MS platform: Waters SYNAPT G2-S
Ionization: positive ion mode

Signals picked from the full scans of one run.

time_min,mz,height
2.24,115.964,9.4e1
2.24,99.965,7.8e1
2.25,176.984,2.5e2
2.25,250.900,1.2e2
2.27,217.858,2.0e2
2.27,213.886,1.9e2
2.27,258.861,1.1e2
2.27,197.893,1.0e2
2.28,114.967,4.3e2
2.28,189.936,2.0e2
2.28,234.933,1.6e2
2.28,271.905,9.5e1
2.30,141.981,1.7e2
2.34,154.990,1.8e2
2.34,93.974,1.4e2
2.34,130.967,1.0e2
2.35,151.921,2.9e2
2.35,141.983,2.7e2
2.35,126.987,2.0e2
2.35,116.028,1.0e2
2.35,91.054,9.6e1
2.37,98.973,2.0e2
2.37,97.960,1.4e2
2.37,208.941,1.0e2
2.38,96.973,1.4e2
2.38,250.955,1.1e2
2.38,156.043,1.0e2
2.40,98.970,3.0e2
2.40,171.149,2.6e2
2.40,190.930,1.4e2
2.40,262.857,1.2e2
2.41,209.927,5.6e2
2.41,141.003,3.7e2
2.41,95.973,3.3e2
2.41,214.916,3.1e2
2.41,155.974,1.8e2
2.41,103.956,1.5e2
2.41,262.860,1.4e2
2.41,154.982,1.3e2
2.41,174.126,1.0e2
2.42,182.961,3.5e2
2.42,138.971,3.3e2
2.42,152.056,1.8e2
2.42,109.969,1.6e2
2.42,112.972,1.4e2
2.42,136.076,7.1e1
2.44,156.041,2.6e2
2.44,142.959,2.4e2
2.44,184.882,1.6e2
2.44,195.931,1.3e2
2.44,260.887,1.0e2
2.45,127.979,4.2e2
2.45,179.916,2.2e2
2.45,209.981,1.4e2
2.45,124.973,1.3e2
2.45,158.962,1.2e2
2.45,236.936,9.8e1
2.45,219.897,7.7e1
2.45,162.937,7.4e1
2.47,280.870,1.8e2
2.47,112.967,1.5e2
2.47,181.108,1.3e2
2.47,110.009,9.8e1
2.47,247.881,8.3e1
2.48,230.889,4.7e2
2.48,143.959,2.7e2
2.48,190.936,2.4e2
2.48,177.957,1.4e2
2.48,135.991,1.2e2
2.48,183.959,1.0e2
2.50,429.236,1.9e2
2.51,183.112,2.7e2
2.51,219.936,1.7e2
2.51,191.918,1.2e2
2.51,256.888,8.9e1
2.51,208.912,8.2e1
2.55,213.889,2.7e2
2.55,116.975,2.6e2
2.55,131.950,1.9e2
2.55,247.889,1.5e2
2.55,112.955,1.5e2
2.57,142.966,2.8e2
2.57,127.955,1.4e2
2.58,143.982,1.2e2
2.60,194.954,2.2e2
2.60,319.861,8.5e1
2.61,246.861,6.1e2
2.61,136.922,1.1e2
2.61,190.931,9.4e1
2.62,192.939,3.0e2
2.62,151.922,2.9e2
2.62,166.959,2.2e2
2.62,133.926,1.6e2
2.62,182.190,6.6e1
2.64,78.984,1.8e2
2.64,279.866,1.6e2
2.64,90.903,1.1e2
2.65,209.927,3.9e2
2.65,140.961,2.3e2
2.65,191.144,1.6e2
2.65,194.933,1.5e2
2.65,262.854,1.3e2
2.65,86.018,1.2e2
2.65,207.983,7.1e1
2.67,280.098,4.3e2
2.67,141.003,2.6e2
2.67,114.962,2.2e2
2.67,101.940,1.5e2
2.67,130.007,1.4e2
2.67,114.983,1.2e2
2.68,236.938,1.3e2
2.68,248.860,1.0e2
2.70,194.939,2.2e2
2.70,272.880,1.5e2
2.70,154.989,1.0e2
2.71,152.903,1.7e2
2.71,429.239,1.6e2
2.71,197.127,1.2e2
2.71,163.038,1.0e2
2.71,70.941,7.6e1
2.75,111.968,4.6e2
2.75,189.935,2.6e2
2.75,93.975,1.6e2
2.75,177.127,1.5e2
2.75,185.893,1.5e2
2.75,154.984,1.3e2
2.77,213.887,1.6e2
2.77,201.885,1.5e2
2.77,140.068,1.5e2
2.77,250.952,1.4e2
2.77,138.965,9.1e1
2.77,162.938,8.3e1
2.78,279.864,2.1e2
2.78,141.935,1.8e2
2.78,348.073,1.7e2
2.78,309.936,1.5e2
2.79,197.893,1.7e2
2.81,137.964,3.9e2
2.81,116.974,2.2e2
2.81,132.003,1.2e2
2.82,192.948,2.5e2
2.82,109.969,1.5e2
2.84,192.945,3.8e2
2.84,98.969,2.6e2
2.84,92.966,1.3e2
2.85,223.906,2.2e2
2.85,318.790,1.6e2
2.85,179.064,1.1e2
2.85,272.875,1.1e2
2.87,140.967,2.9e2
2.87,184.885,2.5e2
2.87,152.978,1.8e2
2.87,122.060,1.3e2
2.87,234.932,1.2e2
2.87,195.928,1.1e2
2.88,143.958,2.3e2
2.88,161.096,1.7e2
2.90,100.957,4.4e2
2.90,153.910,1.9e2
2.90,179.917,1.7e2
2.90,97.961,1.5e2
2.90,191.141,1.3e2
2.90,158.961,1.3e2
2.91,194.117,3.4e2
2.91,116.977,3.0e2
2.91,295.834,1.2e2
2.93,104.009,3.6e2
2.93,95.973,3.3e2
2.93,100.932,3.3e2
2.93,190.937,2.1e2
2.93,133.928,1.7e2
2.93,191.917,1.2e2
2.93,114.947,1.1e2
2.93,210.927,7.5e1
2.96,142.964,2.3e2
2.96,140.992,1.6e2
2.96,236.938,1.3e2
2.96,96.971,1.1e2
2.96,156.889,7.9e1
2.98,99.971,2.1e2
2.98,219.055,1.2e2
2.99,192.941,3.4e2
2.99,168.954,1.5e2
2.99,176.984,1.4e2
2.99,275.888,1.3e2
2.99,239.889,9.2e1
2.99,228.895,8.3e1
3.01,102.013,3.4e2
3.01,114.970,3.3e2
3.01,193.906,2.5e2
3.01,413.264,1.9e2
3.01,195.931,1.7e2
3.01,236.934,1.4e2
3.01,140.068,1.2e2
3.01,112.956,9.3e1
3.02,234.934,1.2e2
3.04,131.929,2.6e2
3.04,242.885,2.3e2
3.04,213.888,2.2e2
3.04,347.821,1.6e2
3.04,178.907,1.5e2
3.04,202.894,1.5e2
3.05,179.926,2.5e2
3.05,194.936,2.1e2
3.05,70.942,1.6e2
3.05,184.991,1.5e2
3.05,181.984,6.4e1
3.05,303.883,5.9e1
3.07,114.962,2.2e2
3.07,177.957,1.7e2
3.07,194.940,1.6e2
3.07,307.859,1.5e2
3.08,142.961,2.9e2
3.08,109.969,1.8e2
3.08,301.070,1.2e2
3.08,181.929,1.1e2
3.08,183.115,9.2e1
3.10,182.027,1.4e2
3.10,249.885,1.4e2
3.10,158.973,1.4e2
3.10,236.937,7.9e1
3.11,192.948,2.8e2
3.13,127.979,5.8e2
3.13,247.886,1.9e2
3.13,268.906,1.7e2
3.13,86.953,1.7e2
3.13,269.917,1.6e2
3.13,168.927,7.8e1
3.13,154.992,7.2e1
3.16,262.858,1.7e2
3.16,155.973,1.5e2
3.16,103.955,1.4e2
3.16,138.965,1.4e2
3.16,234.931,1.2e2
3.18,149.023,2.8e2
3.18,191.141,2.4e2
3.18,134.942,2.2e2
3.18,184.887,1.3e2
3.18,145.954,8.0e1
3.19,191.939,5.9e2
3.19,141.983,4.5e2
3.19,209.927,3.9e2
3.19,175.919,2.3e2
3.19,258.883,2.1e2
3.19,93.974,2.1e2
3.19,112.956,1.8e2
3.19,229.139,1.4e2
3.19,185.892,1.2e2
3.19,130.967,1.0e2
3.21,179.916,1.9e2
3.21,118.086,1.7e2
3.22,126.973,3.0e2
3.22,171.149,2.9e2
3.22,126.985,2.2e2
3.22,179.063,2.0e2
3.23,201.886,3.0e2
3.23,161.096,2.5e2
3.23,98.985,2.3e2
3.23,115.980,1.7e2
3.23,200.144,1.3e2
3.23,86.018,9.7e1
3.25,156.042,2.0e2
3.25,219.936,1.8e2
3.25,210.933,1.4e2
3.25,88.014,1.3e2
3.25,201.863,1.3e2
3.25,140.093,6.7e1
3.26,95.973,4.2e2
3.26,258.886,3.6e2
3.26,139.963,2.3e2
3.26,116.975,1.9e2
3.26,269.912,1.6e2
3.26,170.981,1.4e2
3.26,218.927,1.4e2
3.28,392.817,1.4e2
3.28,98.973,1.4e2
3.28,173.869,1.1e2
3.28,245.895,1.1e2
3.28,154.967,9.4e1
3.28,140.993,9.3e1
3.29,101.964,1.5e2
3.29,281.098,9.9e1
3.31,94.965,2.2e2
3.31,178.908,1.8e2
3.31,102.092,7.2e1
3.31,323.828,6.2e1
3.31,183.113,2.8e2
3.31,161.013,2.0e2
3.31,112.969,1.7e2
3.31,112.052,1.7e2
3.31,236.938,1.4e2
3.31,183.920,1.1e2
3.31,127.956,1.1e2
3.31,211.894,7.1e1
3.33,137.965,3.2e2
3.33,136.063,2.2e2
3.33,155.976,2.2e2
3.33,347.814,9.2e1
3.33,92.966,9.1e1
3.34,258.884,2.4e2
3.34,219.895,1.3e2
3.34,133.926,8.6e1
3.38,301.074,1.6e2
3.38,109.968,1.6e2
3.40,192.937,1.8e2
3.40,195.931,1.8e2
3.40,120.010,1.2e2
3.41,280.096,6.6e2
3.41,194.120,2.6e2
3.41,214.913,2.1e2
3.41,194.938,1.6e2
3.41,145.033,1.1e2
3.43,114.963,2.1e2
3.43,152.903,1.4e2
3.43,248.860,9.6e1
3.44,149.025,1.7e2
3.44,279.863,1.6e2
3.44,138.990,1.5e2
3.44,96.973,8.1e1
3.45,246.859,4.2e2
3.45,624.634,3.0e2
3.45,139.964,2.1e2
3.45,114.983,1.4e2
3.45,219.057,1.4e2
3.45,122.060,1.2e2
3.47,98.970,2.9e2
3.47,184.885,2.4e2
3.47,156.041,2.2e2
3.47,56.942,1.3e2
3.48,166.958,2.3e2
3.48,145.954,1.6e2
3.48,176.983,1.5e2
3.48,96.938,1.5e2
3.48,201.864,1.1e2
3.48,206.915,5.9e1
3.50,126.971,4.5e2
3.50,183.111,2.8e2
3.50,175.919,2.4e2
3.50,124.955,2.0e2
3.50,210.932,1.8e2
3.50,153.911,1.6e2
3.50,150.913,1.6e2
3.50,192.953,1.2e2
3.50,86.952,8.6e1
3.51,138.972,2.2e2
3.51,134.943,1.7e2
3.51,269.916,1.2e2
3.51,225.889,1.2e2
3.51,178.909,1.2e2
3.51,105.033,1.1e2
3.52,199.179,1.7e2
3.52,274.877,9.7e1
3.54,186.900,1.6e2
3.54,268.912,1.1e2
3.54,86.019,9.6e1
3.55,99.969,3.1e2
3.55,131.930,2.5e2
3.55,142.968,1.6e2
3.59,98.985,1.9e2
3.59,247.889,1.6e2
3.60,126.985,1.9e2
3.60,262.858,1.6e2
3.60,208.944,8.2e1
3.61,114.965,3.2e2
3.61,168.954,1.3e2
3.63,125.985,2.6e2
3.63,219.935,1.6e2
3.63,200.145,1.2e2
3.63,187.127,1.1e2
3.63,232.889,8.1e1
3.63,136.922,7.4e1
3.64,258.884,3.3e2
3.64,223.906,2.6e2
3.64,70.942,2.5e2
3.64,139.961,1.5e2
3.64,103.956,1.3e2
3.64,118.921,1.1e2
3.64,177.129,1.0e2
3.66,248.864,1.4e2
3.66,191.933,1.2e2
3.66,162.940,1.1e2
3.66,193.944,1.0e2
3.67,141.936,2.3e2
3.67,189.933,1.5e2
3.69,195.911,4.0e2
3.69,290.857,1.2e2
3.70,127.956,1.2e2
3.72,182.030,1.9e2
3.72,176.986,1.8e2
3.72,86.953,1.3e2
3.72,193.909,9.9e1
3.72,218.866,2.6e2
3.72,301.075,2.3e2
3.72,134.942,2.3e2
3.72,150.915,1.8e2
3.72,140.963,1.4e2
3.72,168.927,7.3e1
3.74,112.955,2.2e2
3.74,154.983,1.9e2
3.74,92.966,1.4e2
